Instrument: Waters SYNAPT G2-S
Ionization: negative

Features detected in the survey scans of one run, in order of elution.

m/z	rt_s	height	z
162.956	253	2.9e2	-
417.845	253	2.1e2	-
244.887	255	4.4e2	-
618.827	255	4.2e2	-
458.881	255	2.2e2	-
168.989	256	7.4e2	-
282.253	256	2.8e2	-
143.071	256	2.2e2	-
178.933	257	6.8e2	-
388.912	257	3.3e2	-
385.873	257	2.8e2	-
158.893	257	2.6e2	-
612.807	257	2.2e2	-
680.797	257	2.1e2	-
292.926	258	8.1e2	-
521.908	258	2.2e2	-
790.818	259	2.9e2	-
496.888	259	2.4e2	-
578.867	259	2.3e2	-
656.878	260	5.2e2	-
281.952	260	4.8e2	-
256.910	260	4.4e2	-
604.869	260	3.7e2	-
592.883	260	3.4e2	-
686.817	260	3.3e2	-
476.840	260	2.2e2	-
134.007	261	6.4e2	-
87.009	261	2.4e2	-
502.896	261	2.3e2	-
284.268	262	4.2e2	-
194.940	262	2.9e2	-
167.917	263	4.1e2	-
254.928	263	3.2e2	-
317.881	263	3.1e2	-
308.919	263	2.2e2	-
670.848	263	2.1e2	-
428.899	264	5.7e2	-
186.989	264	4.4e2	-
317.022	264	3.6e2	-
507.808	264	2.6e2	-
238.870	264	2.5e2	-
245.895	264	2.4e2	-
399.832	264	2.2e2	-
181.049	266	1.5e3	-
249.036	266	6.9e2	-
159.067	266	5.7e2	-
460.839	266	3.2e2	-
159.894	266	2.7e2	-
303.849	267	3.1e2	-
670.819	267	3.0e2	-
227.885	267	2.9e2	-
796.833	267	2.4e2	-
322.862	267	2.4e2	-
550.838	268	3.8e2	-
322.903	268	3.0e2	-
465.846	268	2.3e2	-
565.806	268	2.3e2	-
300.903	269	2.3e2	-
178.052	269	2.2e2	-
300.910	270	3.3e2	-
351.251	270	2.7e2	-
650.874	271	2.9e2	-
521.913	271	2.8e2	-
320.885	271	2.6e2	-
570.890	271	2.2e2	-
446.905	272	1.4e3	-
190.928	272	3.5e2	-
151.923	272	3.1e2	-
211.908	272	3.0e2	-
664.832	272	2.3e2	-
430.833	272	2.2e2	-
624.845	272	2.2e2	-
784.803	272	2.1e2	-
497.818	273	3.6e2	-
227.884	273	2.3e2	-
528.823	273	2.2e2	-
286.845	273	2.1e2	-
360.912	274	8.8e2	-
460.873	274	3.4e2	-
308.101	274	2.9e2	-
790.816	274	2.8e2	-
390.890	275	3.8e2	-
618.827	275	3.4e2	-
341.864	275	2.2e2	-
344.874	275	2.2e2	-
450.882	277	1.5e3	-
392.885	277	5.2e2	-
654.851	277	3.3e2	-
276.948	277	2.6e2	-
121.030	277	2.5e2	-
274.882	277	2.4e2	-
390.898	277	2.2e2	-
254.925	278	4.8e2	-
724.871	278	4.3e2	-
178.949	278	3.8e2	-
160.976	278	2.2e2	-
244.886	279	4.8e2	-
648.830	279	2.8e2	-
258.913	279	2.3e2	-
654.843	280	5.5e2	-
521.914	280	2.6e2	-
360.915	281	8.1e2	-
592.873	281	6.3e2	-
162.968	281	3.5e2	-
451.883	281	2.3e2	-
440.888	282	4.6e2	-
374.906	282	4.2e2	-
722.831	282	3.9e2	-
680.797	282	2.6e2	-
397.868	282	2.4e2	-
770.774	282	2.3e2	-
692.837	282	2.3e2	-
502.899	283	4.0e2	-
444.862	283	3.9e2	-
604.868	283	2.8e2	-
589.898	283	2.7e2	-
602.832	283	2.7e2	-
496.884	283	2.3e2	-
434.905	283	2.3e2	-
372.901	284	3.5e2	-
280.966	284	3.2e2	-
148.957	284	2.7e2	-
460.837	284	2.6e2	-
216.944	285	2.4e2	-
351.252	286	3.8e2	-
420.903	286	3.4e2	-
376.878	286	3.0e2	-
430.834	286	2.8e2	-
256.914	286	2.5e2	-
602.857	286	2.1e2	-
290.887	288	3.6e2	-
116.929	288	2.5e2	-
365.887	288	2.5e2	-
587.858	288	2.4e2	-
518.869	289	1.3e3	-
114.990	289	4.0e2	-
475.838	289	3.8e2	-
182.955	289	2.5e2	-
258.917	289	2.4e2	-
754.790	289	2.3e2	-
556.881	289	2.3e2	-
240.871	290	4.3e2	-
728.847	290	3.5e2	-
317.880	290	2.6e2	-
329.872	290	2.4e2	-
303.846	291	4.0e2	-
270.048	291	2.2e2	-
311.935	291	2.1e2	-
102.957	292	7.5e2	-
660.859	292	4.5e2	-
262.927	292	2.7e2	-
349.234	292	2.6e2	-
565.812	292	2.4e2	-
300.909	292	2.4e2	-
358.937	292	2.2e2	-
308.916	293	3.4e2	-
390.892	293	2.4e2	-
420.908	293	2.2e2	-
272.882	294	5.8e2	-
592.874	294	5.6e2	-
453.925	294	3.9e2	1
246.921	294	3.5e2	-
196.921	294	2.4e2	-
244.890	294	2.2e2	-
243.948	295	3.4e2	-
279.856	295	2.7e2	-
358.875	295	2.6e2	-
184.951	295	2.5e2	-
161.895	295	2.1e2	-
254.920	296	4.1e2	-
482.855	296	2.9e2	-
212.980	296	2.5e2	-
210.950	297	3.1e2	-
322.909	297	2.8e2	-
354.923	297	2.4e2	-
261.890	297	2.2e2	-
222.961	299	4.3e2	-
118.966	299	3.3e2	-
460.838	299	3.2e2	-
678.795	299	2.6e2	-
87.009	299	2.3e2	-
317.951	300	6.0e2	-
466.850	300	4.3e2	-
376.905	300	3.2e2	-
456.899	301	7.0e2	-
250.965	301	2.8e2	-
680.797	301	2.5e2	-
245.043	301	2.5e2	-
207.012	302	6.3e2	-
416.895	302	2.9e2	-
596.811	302	2.6e2	-
237.871	302	2.2e2	-
306.917	303	4.6e2	-
113.989	303	3.8e2	-
550.841	303	3.8e2	-
648.829	303	3.0e2	-
253.071	303	2.1e2	-
398.901	304	4.5e2	-
580.842	304	4.3e2	-
150.938	304	3.0e2	-
534.876	305	4.0e2	-
602.863	306	3.5e2	-
254.926	306	3.2e2	-
435.854	306	2.9e2	-
476.842	306	2.4e2	-
508.880	306	2.3e2	-
280.236	306	2.3e2	-
534.839	307	3.9e2	-
222.962	307	2.5e2	-
444.866	308	5.8e2	-
790.817	308	2.6e2	-
460.871	309	3.8e2	-
618.827	309	3.7e2	-
322.859	309	2.8e2	-
510.878	309	2.7e2	-
760.820	309	2.2e2	-
132.928	309	2.1e2	-
321.857	311	5.6e2	-
466.854	311	4.0e2	-
494.909	311	3.8e2	-
86.976	311	3.3e2	-
792.858	311	2.6e2	-
270.048	311	2.6e2	-
344.876	311	2.6e2	-
576.862	311	2.3e2	-
654.845	312	6.3e2	-
428.899	312	5.6e2	-
650.867	312	4.6e2	-
796.833	312	2.8e2	-
385.872	312	2.8e2	-
379.922	312	2.8e2	-
324.897	312	2.7e2	-
300.902	312	2.3e2	-
256.236	312	2.2e2	-
580.836	313	4.1e2	-
324.862	313	4.0e2	-
602.828	313	3.7e2	-
372.902	313	3.2e2	-
308.918	314	3.0e2	-
670.816	314	3.0e2	-
512.852	315	4.4e2	-
290.884	315	2.2e2	-
358.935	315	2.2e2	-
254.906	315	2.2e2	-
226.966	315	2.1e2	-
249.964	316	6.0e2	-
175.960	316	5.2e2	-
158.979	316	3.4e2	-
360.972	316	3.2e2	-
262.926	316	3.0e2	-
157.012	317	4.7e2	-
254.923	317	3.4e2	-
176.960	317	2.7e2	-
347.219	317	2.6e2	-
514.892	318	1.3e3	-
442.895	318	4.3e2	-
208.961	318	3.9e2	-
521.911	318	2.9e2	-
702.783	318	2.1e2	-
744.814	318	2.1e2	-
592.877	319	4.8e2	-
508.875	319	4.2e2	-
502.903	319	3.9e2	-
476.838	319	2.6e2	-
116.929	319	2.5e2	-
184.950	319	2.5e2	-
286.970	319	2.3e2	-
222.962	320	3.5e2	-
596.845	320	3.1e2	-
297.035	320	3.1e2	-
181.976	320	2.5e2	-
232.914	320	2.3e2	-
340.864	320	2.3e2	-
322.905	321	3.1e2	-
240.930	321	3.0e2	-
496.887	321	2.6e2	-
519.873	321	2.6e2	-
280.967	321	2.3e2	-
237.873	321	2.2e2	-
382.895	323	8.6e2	-
157.087	323	4.4e2	-
497.818	323	2.3e2	-
250.967	323	2.2e2	-
270.051	324	2.4e2	-
822.778	324	2.2e2	-
289.886	325	7.5e2	-
151.923	325	2.8e2	-
650.858	325	2.1e2	-
267.026	326	3.4e2	-
440.855	326	2.6e2	-
394.889	327	3.1e2	-
602.859	327	2.6e2	-
225.869	327	2.3e2	-
314.908	328	5.9e2	-
576.860	328	2.3e2	-
754.801	328	2.3e2	-
303.234	328	2.1e2	-
254.910	329	5.0e2	-
534.875	329	5.0e2	-
434.907	329	2.7e2	-
296.620	329	2.4e2	-
173.082	330	1.5e3	-
263.052	330	1.3e3	-
111.082	330	5.8e2	-
592.871	330	4.9e2	-
257.035	330	4.6e2	-
399.027	330	4.2e2	-
331.039	330	4.2e2	-
234.873	330	2.7e2	-
507.806	330	2.6e2	-
229.941	331	1.2e3	1
254.916	331	4.0e2	-
308.917	331	3.0e2	-
578.869	331	2.7e2	-
246.920	334	3.6e2	-
250.964	334	2.8e2	-
702.786	334	2.4e2	-
497.822	334	2.3e2	-
398.901	335	5.3e2	-
420.906	335	2.9e2	-
318.952	335	2.7e2	-
285.039	335	2.4e2	-
102.971	336	4.6e2	-
502.896	336	3.1e2	-
358.874	336	2.8e2	-
239.903	337	5.5e2	-
570.888	337	2.6e2	-
317.880	337	2.2e2	-
476.840	337	2.1e2	-
304.914	338	1.1e3	-
444.866	338	4.8e2	-
512.858	338	3.5e2	-
240.930	338	3.2e2	-
292.892	338	3.1e2	-
271.060	338	2.7e2	-
612.813	338	2.2e2	-
452.878	338	2.1e2	-
324.864	338	2.1e2	-
724.871	339	3.7e2	-
292.987	339	3.1e2	-
347.220	339	2.6e2	-
308.098	340	4.8e2	-
596.849	340	3.0e2	-
368.889	340	2.9e2	-
558.887	340	2.7e2	-
159.102	340	2.6e2	-
566.812	340	2.5e2	-
466.888	341	6.6e2	-
654.841	341	4.9e2	-
718.855	341	3.9e2	-
227.090	341	2.3e2	-
118.966	342	3.6e2	-
252.937	342	2.3e2	-
244.887	343	5.8e2	-
618.826	343	3.6e2	-
344.876	343	3.0e2	-
234.871	343	2.3e2	-
534.839	344	4.6e2	-
385.938	344	4.1e2	-
648.827	344	2.6e2	-
858.805	344	2.3e2	-
322.905	344	2.1e2	-
397.861	346	2.6e2	-
354.925	346	2.5e2	-
428.901	347	3.5e2	-
132.928	347	2.5e2	-
162.956	347	2.5e2	-
225.073	348	2.8e2	-
460.836	348	2.8e2	-
602.861	348	2.7e2	-
498.826	348	2.5e2	-
298.943	349	9.4e2	-
258.916	349	2.6e2	-
435.854	349	2.4e2	-
534.847	350	3.4e2	-
225.075	350	3.0e2	-
280.238	350	2.8e2	-
324.895	350	2.4e2	-
576.862	350	2.4e2	-
285.040	350	2.4e2	-
482.853	350	2.1e2	-
514.892	351	1.2e3	-
528.860	351	4.8e2	-
176.929	351	4.1e2	-
226.877	351	3.4e2	-
282.252	351	2.7e2	-
166.924	351	2.5e2	-
558.887	351	2.2e2	-
240.910	352	5.0e2	-
157.087	352	4.9e2	-
323.220	352	3.4e2	-
442.894	352	3.0e2	-
580.833	352	2.7e2	-
536.880	352	2.4e2	-
232.924	353	7.4e2	-
426.923	353	3.3e2	-
214.914	353	2.6e2	-
317.951	354	4.0e2	-
349.236	354	3.2e2	-
238.870	354	2.6e2	-
